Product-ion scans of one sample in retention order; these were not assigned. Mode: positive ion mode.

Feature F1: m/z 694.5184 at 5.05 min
mz,intensity
694.5159,999
579.5364,166
492.4763,79
664.9780,71
474.4655,64
654.4141,33
448.7844,15
280.2637,15
418.1985,8
346.0163,7
184.0723,6
86.0986,5
602.9839,5

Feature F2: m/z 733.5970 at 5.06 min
mz,intensity
675.5426,999
184.0730,259
733.5952,176

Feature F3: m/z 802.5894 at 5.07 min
mz,intensity
784.5850,999
184.0729,509
722.5567,71
697.5220,71
785.4756,57
742.5048,34
697.5390,29
635.4190,24

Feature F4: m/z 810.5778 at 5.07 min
mz,intensity
752.5218,999
810.5872,895
184.0721,184
792.5905,155
750.4672,125
697.5226,60
638.4348,45
701.5082,38
779.4806,35
774.5218,31
638.4706,26
699.5227,25
697.5453,25

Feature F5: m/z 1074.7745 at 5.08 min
mz,intensity
1074.7704,999
697.5240,447
698.5294,229
776.4940,69
638.4526,67
1043.7869,63
639.4574,33
514.4609,22
699.5221,18
837.4827,15
515.4684,13
777.4993,13
1071.3510,12
675.5527,11
1014.2550,10
514.4404,10

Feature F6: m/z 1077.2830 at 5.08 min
mz,intensity
697.5220,999
1077.2820,941
638.4511,140
698.5323,113
1036.3853,36
1046.2889,35
1046.2620,26
782.5165,23

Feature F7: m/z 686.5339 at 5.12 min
mz,intensity
675.5444,999
645.2937,814
184.0728,441
638.4434,432
514.4590,201
638.4784,162
669.4277,162
669.4843,136
669.4043,123
651.5032,117
644.2983,100
626.2858,82
545.4579,73
651.2294,67
650.4445,67
413.2448,67
279.1674,63
675.5870,60
296.2937,57
391.2985,52
613.1575,49
316.1837,47
119.0862,47
296.2208,45
626.3281,33
545.4772,31
149.0229,30
514.4393,30
295.1602,23

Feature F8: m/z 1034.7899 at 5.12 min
mz,intensity
644.2979,999
643.2903,679
414.2641,493
413.2711,425
1034.7979,281
1003.9080,182
697.5190,181
697.5458,102
856.5861,91
643.3216,84
1004.0020,74
413.2519,63
1016.6237,56
974.5286,55
786.3777,50
698.5275,47
1003.4653,42
974.4603,41
910.5145,40
981.5511,28
782.4958,25
718.4692,24
638.4489,22
626.4164,22
88.1113,21

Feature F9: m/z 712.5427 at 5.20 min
mz,intensity
701.5563,999
712.5358,334
184.0727,317
664.4642,303
540.4720,225
702.5606,117
665.4731,34
541.4765,23
500.4839,22

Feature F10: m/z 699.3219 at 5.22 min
mz,intensity
184.0727,999
682.3934,841
697.5224,745
639.1432,509
540.4754,374
697.5504,319
640.4473,306
184.0840,137
579.5187,97

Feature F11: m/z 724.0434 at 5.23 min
mz,intensity
665.4703,999
664.4661,760
541.4769,667
540.4755,627
724.0387,100
146.9818,29
500.4828,21

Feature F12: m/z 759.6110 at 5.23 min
mz,intensity
701.5598,999
184.0732,249
759.6115,192

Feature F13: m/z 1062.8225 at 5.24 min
mz,intensity
701.5565,999
1062.8180,650
723.5415,637
184.0733,104
664.4681,84
724.5458,69
702.5629,42
540.4752,31
715.5654,21

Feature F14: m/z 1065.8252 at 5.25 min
mz,intensity
1065.8325,999
723.5380,832
707.5657,203
664.4716,94
724.5333,83
724.5653,54
701.5546,38
648.5020,38
725.5566,26
715.5674,24
1048.7262,22
664.4454,20

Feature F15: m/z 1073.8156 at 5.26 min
mz,intensity
723.5407,999
1073.8154,723
664.4693,137
724.5470,83
540.4724,45

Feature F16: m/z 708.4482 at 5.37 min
mz,intensity
88.1131,999
184.0739,221
621.3348,201
679.0010,175
621.3603,103
706.1560,101
506.4887,99
691.3610,95
649.4880,77
525.4994,64
337.2752,59
691.4957,53

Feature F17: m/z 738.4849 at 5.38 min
mz,intensity
549.4911,999
721.5164,857
88.1114,326
439.2513,300
545.4937,217
184.0730,167
263.2385,157
421.2520,147
711.5326,134
703.4870,133
712.5293,115
348.3273,103
736.1337,97
245.2292,90
281.2509,88
708.5160,76
689.5671,75
528.4793,74
703.5126,65
721.4284,58
721.5800,58
705.4406,57
685.5092,56
159.0255,50
527.4794,49
375.2586,42
357.2277,41
349.2678,40
347.2573,40
703.5356,38
695.5657,38
281.2363,36
265.2427,35
265.2588,35

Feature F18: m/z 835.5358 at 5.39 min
mz,intensity
575.5023,999
835.5327,270
777.5787,107
184.0704,41
750.5613,37
712.5359,37
650.5323,28
775.5306,27
650.5067,25
445.4034,25
817.5922,22
711.5533,20

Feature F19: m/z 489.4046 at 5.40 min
mz,intensity
489.4037,999
59.0636,175
429.3714,118
472.3327,41
431.3493,40
317.1192,34
177.0819,34
204.9834,27
317.1028,23
160.9915,16
431.3698,13
99.0909,13

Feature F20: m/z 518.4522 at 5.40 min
mz,intensity
518.4586,999
88.1137,300
431.3390,175
501.3726,71
167.0722,68
100.1116,47
488.2308,23
431.3587,22

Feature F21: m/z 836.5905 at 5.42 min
mz,intensity
778.5338,999
836.5845,347
429.3719,115
184.0736,106
165.0900,73
576.5080,58
777.4568,32
512.5040,31
818.5818,20

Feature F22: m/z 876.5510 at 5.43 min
mz,intensity
599.5031,999
876.5531,706
859.5272,183
313.2685,76
577.5217,74
429.2347,66
775.5531,52
712.5336,50
603.5403,47
430.2505,46
775.5857,45
799.5066,38
429.2554,29
817.4547,26
791.4706,26
712.5568,22

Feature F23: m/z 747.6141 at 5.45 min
mz,intensity
689.5569,999
747.6043,555
184.0720,315
730.5285,24

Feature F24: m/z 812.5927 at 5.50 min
mz,intensity
754.5367,999
812.5869,360
184.0737,122

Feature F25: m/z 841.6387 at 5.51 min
mz,intensity
754.5352,999
184.0730,112
841.6409,86
564.5045,60
783.5617,36
824.5405,23

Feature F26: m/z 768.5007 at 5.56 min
mz,intensity
184.0732,999
709.4185,802
162.9558,66
585.4271,39

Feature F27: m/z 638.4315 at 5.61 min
mz,intensity
621.3096,999
638.4320,876
509.1884,216
88.1141,198
565.2449,151
453.1222,58
223.0527,42
335.1797,35
279.1146,32
271.2075,25
215.1470,22

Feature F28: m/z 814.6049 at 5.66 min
mz,intensity
756.5532,999
184.0736,115
755.4642,77
631.4678,68

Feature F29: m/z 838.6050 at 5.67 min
mz,intensity
780.5519,999
838.6033,246
184.0727,102

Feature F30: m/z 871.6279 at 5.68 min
mz,intensity
871.6169,999
88.1134,112
756.5382,50
784.5836,45
184.0739,26
784.5411,19
803.5031,10
782.5389,8
620.4748,6
283.0186,5

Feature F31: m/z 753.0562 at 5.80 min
mz,intensity
725.5544,999
184.0727,813
703.5739,799
706.5374,490
744.5532,346
666.4831,217
726.5493,166
753.0487,166
704.5765,159
542.4871,138
619.4691,131
743.4637,130
705.5738,105
707.5362,95
667.4992,45
185.0756,37
745.5499,29
704.6169,26
727.5668,25
723.0448,22
706.6203,22

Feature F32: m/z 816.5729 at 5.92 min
mz,intensity
757.4785,999
633.4836,884
729.5897,642
184.0734,431
758.5651,277
804.5505,199
733.5568,98
611.4999,74
805.5558,53
757.5677,43

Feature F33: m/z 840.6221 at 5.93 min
mz,intensity
782.5699,999
840.6171,293
184.0737,116

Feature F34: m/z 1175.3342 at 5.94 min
mz,intensity
1175.3265,999
751.5715,230
752.5799,108
828.5587,64
817.5583,57
804.5350,50
792.5422,44
829.5461,35
816.5380,34
804.5620,30
756.5403,29
692.5155,29
805.5732,24
806.5674,24
745.4852,23
828.5204,21
739.5786,19
782.5706,16
829.5827,15
755.5566,14
802.5525,14
621.4850,13
805.5494,12
754.5566,12
1145.3094,12
792.5723,11
754.5213,11
769.4974,10
755.5215,10
788.5529,10
738.5446,9
733.4481,9
731.5916,9
729.6002,9
634.4999,9
633.4906,9

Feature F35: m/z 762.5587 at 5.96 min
mz,intensity
621.4869,999
577.5187,251
184.0738,166
704.5733,113
703.4644,64
754.5319,60
732.5378,42
719.4583,38
732.5610,33
599.5011,24
579.4900,21

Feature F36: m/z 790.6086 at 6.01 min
mz,intensity
732.5507,999
369.3521,532
184.0737,190
404.3888,187
649.5142,76
605.5411,29

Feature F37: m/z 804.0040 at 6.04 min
mz,intensity
783.5713,999
782.5679,803
784.5715,525
184.0733,519
185.0771,68
621.4843,47
745.4799,26

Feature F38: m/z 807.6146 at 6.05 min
mz,intensity
184.0726,999
185.0751,370
804.9944,210
125.0002,103
184.9615,53
86.0982,46
497.3431,32
184.8567,32
496.3382,30
624.5040,23
551.3307,23

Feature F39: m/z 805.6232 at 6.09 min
mz,intensity
746.4777,999
622.4866,877
184.0735,769
621.4837,161
782.5663,152
745.4755,110
718.5947,74
600.5019,68
146.9817,43
783.5714,41

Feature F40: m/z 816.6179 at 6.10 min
mz,intensity
758.5666,999
782.5695,395
783.5712,378
184.0733,346

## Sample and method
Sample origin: Homo sapiens
Study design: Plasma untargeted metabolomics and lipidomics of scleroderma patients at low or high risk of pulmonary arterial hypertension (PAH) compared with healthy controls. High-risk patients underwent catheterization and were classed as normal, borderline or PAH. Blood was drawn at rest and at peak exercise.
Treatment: rest
Method: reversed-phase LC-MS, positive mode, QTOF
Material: plasma
Clinical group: scleroderma with PAH
Title: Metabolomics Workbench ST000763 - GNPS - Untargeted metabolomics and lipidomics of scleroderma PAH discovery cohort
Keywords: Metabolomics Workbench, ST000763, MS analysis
